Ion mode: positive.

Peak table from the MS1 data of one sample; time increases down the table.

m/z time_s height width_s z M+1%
944.066 200 4.9e3 4 - -
905.913 200 4.7e3 2 - -
944.288 200 4.6e3 2 - -
708.304 200 4.2e3 5 - -
907.227 200 4.0e3 3 - -
907.025 200 4.0e3 3 - -
907.429 200 3.8e3 3 - -
940.514 200 3.3e3 4 - -
651.137 200 2.0e4 5 - -
939.626 200 1.2e4 3 3 173
772.877 200 4.3e3 4 - -
611.975 200 4.0e3 2 3 93
664.611 200 3.3e3 3 - -
769.609 201 1.5e4 3 - -
858.404 201 7.9e3 2 - -
715.507 201 6.7e3 2 - -
858.607 201 6.6e3 2 - -
858.807 201 4.5e3 3 - -
771.242 201 4.4e3 3 - -
218.974 201 3.5e3 3 - -
746.352 201 1.3e4 2 3 121
272.933 201 7.7e3 9 - -
896.224 201 7.7e3 2 - -
746.186 201 5.8e3 2 1 66
858.208 201 5.6e3 2 - -
715.347 201 5.5e3 2 3 107
903.213 201 5.5e3 2 - -
850.166 201 4.2e3 5 - -
715.843 201 4.2e3 1 - -
903.006 201 3.6e3 3 - -
176.557 201 3.3e3 2 - -
943.958 201 3.0e3 3 - -
240.150 201 1.8e4 2 - -
895.627 201 1.7e4 2 1 14
746.521 201 1.6e4 2 3 68
895.823 201 1.5e4 2 - -
895.421 201 1.2e4 2 1 28
896.021 201 1.0e4 3 - -
752.676 201 4.1e3 2 3 127
940.529 201 3.6e3 4 - -
